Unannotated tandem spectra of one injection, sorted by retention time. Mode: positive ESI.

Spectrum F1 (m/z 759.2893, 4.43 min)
89.059  87
237.103  80
239.121  80
241.117  57
297.124  403
298.126  235
299.143  106
301.911  52
364.129  58
414.177  54
455.151  76
473.160  169
506.225  55
510.232  71
523.224  144
559.281  55
583.263  117
634.286  60
705.747  54
741.285  189
742.276  108
759.289  999

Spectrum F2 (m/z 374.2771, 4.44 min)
105.067  119
119.082  90
139.074  60
145.102  82
150.135  56
169.096  56
175.114  79
181.120  65
189.124  90
191.096  57
207.137  59
211.148  73
213.157  57
219.172  56
233.160  79
247.171  136
254.204  57
261.194  56
338.252  65
355.263  999
356.266  317
374.273  93

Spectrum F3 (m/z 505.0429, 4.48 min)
89.059  999
109.098  404
117.998  309
124.079  357
142.022  297
183.146  511
190.099  511
198.897  309
221.126  345
227.176  285
292.218  285
330.022  713
362.185  428
375.203  392
379.132  416
391.714  321
424.245  297
427.005  321
441.713  297
488.321  297
503.276  321
505.046  594

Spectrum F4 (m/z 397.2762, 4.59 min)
167.093  47
212.914  45
243.145  56
253.942  47
287.129  50
333.166  52
339.218  50
339.273  69
349.019  54
351.087  60
355.228  82
357.279  112
358.141  99
366.066  67
377.016  45
378.075  60
378.235  65
391.297  45
395.169  60
395.215  62
395.244  65
397.272  999

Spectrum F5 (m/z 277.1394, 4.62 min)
109.098  61
124.004  74
129.070  177
130.069  53
157.034  77
158.975  322
159.978  135
160.974  999
161.977  111
184.056  55
219.875  42
219.955  58
229.200  85
234.850  55
264.150  106
277.140  296

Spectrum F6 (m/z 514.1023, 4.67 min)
89.060  26
107.051  23
132.057  26
141.018  52
142.936  21
145.065  155
158.976  492
159.976  32
160.973  257
161.973  39
162.021  30
162.970  31
177.117  22
196.993  29
224.076  712
225.084  40
291.034  999
292.035  194
293.030  556
294.036  72
337.234  35
514.100  56

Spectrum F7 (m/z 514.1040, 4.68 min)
107.052  25
117.070  34
132.057  39
141.017  79
145.063  177
158.976  394
159.982  22
160.975  285
162.021  37
164.016  21
198.986  34
206.066  56
224.077  802
225.078  73
291.033  999
292.036  247
292.980  31
293.030  699
294.034  46
413.057  22
507.295  22
514.101  93

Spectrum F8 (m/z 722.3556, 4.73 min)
266.175  70
281.128  63
311.143  74
341.147  167
343.167  119
344.149  86
351.147  79
400.164  262
401.169  95
454.170  132
472.185  481
473.188  163
474.192  65
475.207  158
476.215  100
591.317  84
597.271  999
598.276  358
599.277  82
600.282  86
601.295  68
722.356  444

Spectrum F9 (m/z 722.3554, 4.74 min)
89.059  92
133.085  118
155.102  114
177.111  59
263.118  70
300.200  60
309.123  77
310.129  64
341.153  127
343.172  53
400.170  285
402.170  52
412.050  65
414.174  69
472.186  615
473.191  278
591.318  134
597.273  999
598.273  378
599.276  149
600.293  69
722.353  902

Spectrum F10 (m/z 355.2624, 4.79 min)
77.038  65
93.068  65
103.077  61
119.083  129
133.102  65
145.101  92
156.074  61
158.182  69
159.117  61
173.098  72
185.133  145
191.063  67
199.140  72
203.055  59
211.150  88
234.114  69
247.170  69
303.187  61
314.373  80
345.716  59
353.162  65
355.264  999

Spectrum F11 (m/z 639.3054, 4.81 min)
124.081  287
133.087  313
177.117  228
183.145  152
215.151  135
229.042  135
268.143  139
275.141  135
285.121  142
294.090  195
301.157  689
302.159  165
303.131  145
329.154  204
413.171  208
429.167  600
430.168  211
431.183  300
432.190  162
516.258  162
637.287  353
639.302  999

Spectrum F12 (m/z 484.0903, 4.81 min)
91.053  46
122.997  40
128.063  51
129.067  388
130.069  45
141.019  38
147.049  31
158.976  999
159.976  33
160.972  552
177.041  26
192.050  68
196.993  52
210.059  173
238.043  49
253.061  31
275.038  990
276.043  174
277.036  331
278.035  92
292.044  27
484.085  57

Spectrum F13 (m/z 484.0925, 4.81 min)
129.069  181
130.073  21
141.017  67
146.046  21
158.976  610
159.028  29
159.979  56
160.973  363
162.969  25
192.049  116
210.061  277
240.070  22
275.038  999
276.041  201
277.035  530
278.039  68
279.032  20
290.046  35
484.093  51

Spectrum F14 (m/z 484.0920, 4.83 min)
128.061  50
129.069  275
130.073  48
141.020  30
158.976  848
159.026  41
159.978  67
160.973  503
161.974  44
162.025  23
192.052  80
210.059  293
211.062  37
240.073  29
275.038  999
276.041  192
277.035  587
278.039  83
290.045  21
484.085  32

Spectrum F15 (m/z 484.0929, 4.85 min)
82.033  42
88.038  55
93.073  43
128.060  54
129.068  249
141.018  52
156.032  51
158.975  895
160.973  525
162.970  47
192.048  130
205.105  50
210.062  333
235.204  35
245.185  41
275.038  999
276.041  125
277.036  638
278.037  111
414.074  35
465.297  49
484.088  87

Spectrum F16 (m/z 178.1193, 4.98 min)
91.057  183
119.050  198
121.091  82
178.121  999

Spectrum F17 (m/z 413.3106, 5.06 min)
131.047  690
131.088  500
136.119  761
145.076  904
154.936  880
165.086  737
168.063  428
173.127  714
177.131  666
183.035  642
235.134  666
248.880  523
251.166  595
273.228  690
275.269  523
291.164  975
321.000  452
329.193  523
339.078  595
339.176  999
380.299  714
411.317  642

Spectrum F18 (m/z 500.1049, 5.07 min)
91.051  21
129.069  235
130.073  23
141.018  83
158.976  970
159.029  31
159.979  49
160.973  621
161.977  50
162.968  56
205.102  22
206.064  118
224.076  999
225.078  97
275.038  948
276.044  179
277.036  785
278.038  171
279.033  100
498.115  46
500.101  27

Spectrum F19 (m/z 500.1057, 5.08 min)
129.068  209
141.019  81
158.975  539
159.978  39
160.973  349
161.976  25
162.970  52
206.065  93
224.076  799
225.079  77
275.038  999
276.042  171
277.035  608
278.038  100
279.032  84
498.109  64
500.103  31

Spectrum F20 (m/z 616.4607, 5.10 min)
117.090  388
175.136  471
212.913  362
227.928  671
243.935  358
245.939  999
246.924  799
247.934  422
248.917  343
265.944  468
267.938  543
269.934  569
289.944  482
290.929  701
329.956  366
331.955  588
393.969  961
455.987  630
476.003  524
477.992  426
540.003  882
616.468  709

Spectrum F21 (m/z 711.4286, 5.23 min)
89.058  33
133.086  141
171.099  33
221.141  53
234.044  33
315.131  41
321.239  59
384.137  29
389.290  43
391.287  48
411.250  462
412.257  60
413.267  999
414.266  158
415.259  35
429.266  47
431.266  46
447.248  51
559.847  38
627.168  35
663.780  30
711.435  34

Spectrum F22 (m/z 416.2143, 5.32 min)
103.048  46
107.085  36
117.071  25
119.085  999
120.087  131
129.054  25
135.080  146
136.082  26
147.063  51
197.065  21
210.131  21
223.174  29
227.186  25
373.133  30
373.269  31
414.266  31

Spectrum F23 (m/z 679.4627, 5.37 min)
133.085  18
146.088  27
169.118  20
185.079  24
218.163  19
231.169  19
259.171  20
265.848  19
295.175  21
365.251  20
367.203  20
369.682  21
501.358  39
503.374  24
504.316  22
517.244  20
624.619  25
641.175  19
676.293  20
676.415  26
677.299  63
679.464  999

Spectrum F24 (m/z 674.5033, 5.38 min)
89.058  283
117.091  666
131.069  390
134.101  314
164.102  232
217.194  189
291.179  189
303.199  264
308.077  201
312.072  295
343.129  547
347.171  207
357.146  547
357.871  314
358.149  232
359.149  251
365.256  214
374.770  189
409.182  239
590.317  264
657.500  308
674.509  999

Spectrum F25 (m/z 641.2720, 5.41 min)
117.093  190
135.114  96
151.876  106
155.067  112
168.101  93
173.086  125
177.109  265
199.150  156
230.143  109
325.246  87
358.147  103
459.245  165
463.243  112
520.252  199
521.236  125
579.302  100
580.264  109
581.257  364
622.281  100
639.220  93
639.301  959
641.280  999

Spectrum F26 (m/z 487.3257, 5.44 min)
133.105  109
144.094  74
147.118  143
161.129  109
187.144  212
201.189  126
287.243  74
295.014  83
332.301  132
343.061  77
346.133  80
369.149  97
419.188  172
426.131  135
444.143  100
456.058  160
465.141  77
467.176  77
469.473  89
485.233  77
485.712  77
487.320  999

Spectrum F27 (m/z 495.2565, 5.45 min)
95.087  69
133.097  187
146.112  69
147.112  125
157.103  118
159.116  123
161.097  76
175.149  178
235.172  88
317.169  161
337.181  71
356.246  73
357.136  85
375.211  78
377.193  140
386.159  71
405.158  76
423.174  73
435.230  78
437.203  107
493.259  78
495.258  999

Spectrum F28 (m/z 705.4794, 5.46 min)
98.106  23
124.077  22
132.089  20
147.118  53
161.133  22
177.125  28
193.102  22
215.182  24
235.174  35
243.153  27
247.173  38
321.254  31
339.271  49
357.278  999
358.281  283
359.282  38
375.288  141
376.299  38
397.231  25
404.243  23
415.285  21
578.328  23

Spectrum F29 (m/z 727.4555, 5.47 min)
159.152  25
261.191  30
316.282  26
331.865  28
335.220  337
336.219  28
337.238  56
357.275  63
358.288  47
410.318  27
415.281  999
416.283  326
417.284  57
433.293  194
434.283  47
543.719  26
605.290  28
652.178  41
665.310  33
685.719  33
724.321  78
725.341  47

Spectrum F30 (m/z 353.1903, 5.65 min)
81.067  52
95.085  100
131.086  44
135.022  37
138.050  52
147.080  55
149.102  43
151.144  91
212.122  57
233.154  83
239.173  37
260.149  50
273.126  59
288.862  43
291.186  37
293.173  126
313.290  41
323.835  37
331.307  70
336.120  39
338.130  54
353.193  999

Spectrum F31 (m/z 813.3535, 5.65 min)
131.090  90
132.096  74
144.092  63
151.015  65
152.112  74
194.110  76
269.189  74
294.172  69
312.209  67
369.244  65
371.160  121
511.291  103
529.246  72
639.339  72
642.276  92
685.360  69
691.309  76
753.338  123
755.086  67
755.335  74
811.385  211
813.353  999

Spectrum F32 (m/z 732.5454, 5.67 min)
117.089  464
121.102  117
124.076  125
133.087  152
159.100  156
171.100  113
175.136  226
189.110  133
248.147  113
281.188  117
309.198  137
371.163  293
437.175  152
464.682  117
537.252  117
611.283  117
623.308  180
709.154  222
713.595  125
715.515  168
729.344  137
732.553  999

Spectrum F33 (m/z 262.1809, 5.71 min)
89.054  45
142.085  57
158.124  44
170.100  64
173.086  44
188.108  34
203.173  55
214.118  44
229.144  269
230.147  38
244.108  53
244.169  534
245.167  216
262.177  999

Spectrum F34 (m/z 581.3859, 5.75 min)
111.119  288
124.078  423
135.115  576
145.098  296
147.118  440
201.161  999
261.181  516
376.305  296
394.313  364
396.322  322
420.297  330
438.294  449
439.304  339
440.311  440
458.336  296
501.268  389
523.258  559
524.267  372
550.681  305
551.642  355
561.372  313
579.298  389

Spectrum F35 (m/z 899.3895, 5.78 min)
117.090  89
129.068  99
143.082  92
171.119  109
278.178  112
295.171  96
337.215  135
392.731  105
492.220  109
494.154  96
586.325  112
599.279  125
719.317  99
769.530  89
778.408  89
781.132  115
838.380  109
839.382  303
840.348  92
895.439  99
897.419  396
899.395  999

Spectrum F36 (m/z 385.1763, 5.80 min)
142.080  134
165.052  67
169.099  53
327.275  67
360.231  100
361.230  56
385.176  999

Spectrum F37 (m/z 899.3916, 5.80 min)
119.084  115
179.081  115
187.112  91
199.818  95
265.164  88
323.193  91
358.239  95
385.168  98
453.276  108
564.348  111
597.291  118
685.333  135
718.882  98
719.348  135
761.808  108
803.320  98
837.389  101
838.361  111
839.367  155
896.444  98
897.440  240
899.392  999

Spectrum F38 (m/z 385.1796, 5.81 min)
173.098  78
216.007  50
226.140  125
304.917  65
315.215  53
318.176  68
342.220  187
360.234  81
367.335  75
383.274  118
385.180  999

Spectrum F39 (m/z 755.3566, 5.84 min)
134.105  85
153.132  90
156.089  115
163.037  95
177.109  105
183.114  97
197.132  135
253.196  95
385.179  164
455.269  137
513.272  97
575.276  117
577.291  97
635.304  130
681.147  87
695.321  287
696.324  164
751.517  97
752.387  132
752.556  87
753.366  725
755.347  999

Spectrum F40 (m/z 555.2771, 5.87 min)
79.054  98
113.082  92
114.010  101
133.085  80
133.102  80
148.117  89
239.832  86
259.131  86
272.160  86
293.282  92
307.123  86
376.223  126
385.187  80
401.185  80
440.270  89
475.218  98
495.255  200
511.168  98
530.169  95
552.375  95
553.321  117
555.277  999

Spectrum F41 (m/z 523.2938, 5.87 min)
89.057  109
119.086  97
131.073  91
161.124  131
203.180  194
204.178  243
220.177  91
243.057  121
263.192  140
271.144  125
295.942  100
323.222  85
343.217  140
405.223  261
417.184  94
444.274  97
464.280  146
465.254  255
476.180  164
503.237  106
517.217  118
523.286  999

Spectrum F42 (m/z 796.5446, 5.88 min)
137.095  46
165.091  42
221.138  52
254.144  37
404.209  39
447.379  61
456.313  61
469.311  39
525.198  42
529.292  58
576.855  48
592.852  41
613.330  41
677.355  35
694.427  38
775.259  42
791.478  35
791.919  49
792.570  39
794.506  42
794.955  41
796.548  999

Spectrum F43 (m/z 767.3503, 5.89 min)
124.081  80
133.083  145
145.101  86
182.026  92
229.121  99
353.199  102
385.189  188
432.154  108
465.180  117
467.239  96
469.164  102
557.150  80
569.360  83
573.838  83
648.322  102
707.349  182
709.192  89
727.363  83
741.378  96
764.326  83
765.467  80
767.346  999

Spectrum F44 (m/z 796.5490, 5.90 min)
117.088  24
175.095  26
175.141  25
181.083  26
190.126  41
333.147  35
359.031  26
371.160  22
633.287  28
638.871  28
660.596  23
710.996  25
719.677  30
721.503  23
732.968  23
738.439  29
741.108  23
759.455  24
792.587  30
793.096  27
793.977  43
796.548  999

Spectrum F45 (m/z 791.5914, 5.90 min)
95.050  208
117.090  535
133.084  285
159.123  202
173.119  196
175.097  220
177.111  297
190.109  178
309.223  178
315.191  190
347.246  184
371.169  202
421.186  208
428.224  184
485.706  172
511.124  184
673.321  202
693.471  327
706.880  202
735.365  184
773.561  250
791.589  999

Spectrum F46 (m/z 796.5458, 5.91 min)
135.105  28
146.093  39
147.121  33
206.108  25
236.185  34
321.188  37
327.288  25
333.853  36
395.263  26
413.153  29
469.184  40
513.217  34
556.288  26
560.306  28
659.398  32
673.079  32
679.305  27
724.829  28
735.494  38
771.295  38
793.987  44
796.550  999

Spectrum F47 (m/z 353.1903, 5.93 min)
75.025  65
77.002  82
85.060  56
95.081  58
133.104  52
144.075  58
151.143  125
152.150  71
157.096  43
165.065  71
195.127  214
214.169  88
231.134  63
233.150  39
293.169  153
294.178  73
307.141  56
331.301  78
335.276  39
351.205  121
351.280  39
353.196  999

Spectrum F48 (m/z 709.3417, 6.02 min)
109.100  108
133.085  105
137.047  102
144.074  84
287.156  124
298.848  121
328.234  152
338.217  121
342.315  111
409.238  167
414.775  136
432.400  105
440.236  84
469.253  93
503.308  102
589.290  155
651.297  124
673.191  136
702.584  133
707.364  250
707.496  102
709.343  999

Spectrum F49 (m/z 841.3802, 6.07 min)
279.210  128
335.190  41
399.255  40
546.944  54
584.014  43
601.308  39
661.319  40
662.321  40
662.358  41
721.366  61
722.352  46
760.375  56
780.372  34
781.360  150
782.368  77
793.971  33
837.419  37
837.508  59
839.324  36
839.404  197
839.535  52
841.385  999

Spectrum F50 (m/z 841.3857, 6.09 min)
89.059  48
133.099  67
145.098  48
171.120  41
173.133  32
223.147  54
279.214  106
280.222  34
339.225  58
479.276  35
541.279  38
542.641  33
601.303  53
721.353  87
724.717  35
779.397  69
781.275  41
781.371  187
782.373  150
838.013  53
839.408  211
841.385  999

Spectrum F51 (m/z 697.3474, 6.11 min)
121.099  134
129.067  107
133.085  174
146.111  110
155.089  116
230.156  122
305.193  161
457.256  171
517.287  143
518.310  110
575.319  149
576.325  155
578.293  189
637.312  225
637.355  161
638.304  180
638.337  137
656.041  116
694.341  110
694.436  113
695.367  795
697.348  999

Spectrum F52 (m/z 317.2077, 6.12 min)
86.095  48
115.076  52
172.950  38
179.164  59
199.004  36
243.045  76
254.248  147
257.134  46
271.206  38
280.235  40
305.960  65
315.217  38
315.282  52
317.207  999

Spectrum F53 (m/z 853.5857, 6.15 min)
117.088  16
119.089  16
196.117  18
204.108  14
243.215  16
247.202  18
262.197  17
277.097  14
281.207  14
286.131  15
321.276  18
352.817  16
386.176  17
387.178  16
389.151  18
500.119  15
542.739  19
793.369  16
793.435  19
850.631  21
851.361  18
853.588  999

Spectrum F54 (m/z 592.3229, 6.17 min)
124.075  37
133.086  24
177.113  28
180.101  287
181.105  39
214.147  24
242.142  24
273.156  62
299.138  60
301.154  999
302.157  198
303.170  316
304.170  56
305.177  21
466.238  91
467.232  28
592.326  78

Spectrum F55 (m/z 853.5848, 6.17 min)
117.090  15
142.075  14
146.112  13
177.108  17
250.134  16
263.069  15
292.169  14
315.141  27
357.264  22
505.149  14
549.324  17
702.458  26
759.883  18
794.389  26
795.370  27
825.934  16
832.612  30
845.213  20
849.638  14
850.655  25
850.702  14
853.589  999

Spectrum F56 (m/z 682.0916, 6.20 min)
89.059  558
121.063  140
131.069  151
133.085  958
134.091  179
144.077  299
147.083  143
155.097  164
166.093  183
177.110  567
188.105  212
210.120  163
232.134  204
243.153  154
247.206  237
291.233  142
451.230  198
676.405  145
678.772  140
680.103  536
680.435  410
682.088  999

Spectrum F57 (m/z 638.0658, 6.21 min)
87.044  262
89.058  635
102.067  186
117.087  180
121.064  225
124.080  258
127.144  160
133.085  883
144.077  228
165.089  188
166.090  150
177.112  425
247.205  310
276.156  154
311.705  183
451.230  224
495.258  238
630.732  155
632.050  165
636.074  372
636.410  243
638.059  999

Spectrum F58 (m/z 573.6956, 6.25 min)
85.100  257
89.058  668
90.061  152
102.066  255
121.064  357
124.080  192
127.146  175
133.085  999
144.077  176
155.101  126
165.090  133
166.091  148
168.109  112
177.111  722
199.124  135
221.139  294
247.206  143
265.166  146
291.231  271
311.205  138
407.207  133
451.233  133

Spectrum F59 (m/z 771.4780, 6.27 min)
85.100  46
87.042  87
89.058  258
127.148  42
131.070  46
133.085  202
147.079  46
175.097  73
177.111  167
221.137  108
243.151  71
247.205  83
265.166  47
291.232  74
335.259  43
407.202  39
760.466  80
760.978  88
767.506  67
768.512  51
768.986  999
769.487  773

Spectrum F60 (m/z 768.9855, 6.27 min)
87.042  102
89.058  331
121.063  58
131.068  62
133.085  501
144.077  80
146.093  93
165.092  59
177.111  177
188.103  52
199.123  49
221.139  83
243.150  78
247.205  181
265.162  50
291.231  167
451.234  66
495.255  58
760.972  104
766.511  323
767.011  298
768.984  999

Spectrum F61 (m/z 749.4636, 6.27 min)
85.099  80
87.042  107
89.059  284
102.067  95
121.063  67
124.081  71
131.071  79
133.085  382
165.090  84
177.111  216
199.125  118
221.136  198
243.151  66
247.205  148
291.230  101
451.226  77
706.393  79
738.452  117
738.961  79
739.454  68
746.973  999
747.475  809

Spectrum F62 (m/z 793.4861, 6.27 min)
87.041  32
89.058  87
102.069  27
121.064  69
133.085  152
144.079  33
166.090  55
168.109  25
177.111  90
221.140  28
247.205  69
265.164  39
291.230  86
335.255  29
495.258  28
782.489  26
789.533  26
789.549  29
790.525  28
790.997  525
791.501  470
793.479  999

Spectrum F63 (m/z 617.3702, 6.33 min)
89.059  112
133.085  133
177.112  125
221.137  70
243.939  56
245.937  131
246.919  60
247.933  108
267.941  66
287.947  60
289.943  89
290.927  57
331.954  66
393.970  88
455.986  87
475.994  75
477.988  77
540.006  149
558.015  98
614.891  235
615.397  172
617.371  999

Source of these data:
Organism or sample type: Homo sapiens
MS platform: maXis impact HD
Preparation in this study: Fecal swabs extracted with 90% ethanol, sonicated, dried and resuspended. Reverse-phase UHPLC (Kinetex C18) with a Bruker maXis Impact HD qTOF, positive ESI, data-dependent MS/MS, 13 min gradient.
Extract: 90% ethanol-water
Material: stool (fecal swab)
Method: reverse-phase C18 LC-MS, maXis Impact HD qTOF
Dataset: American Gut Phase 1 - Metabolomics
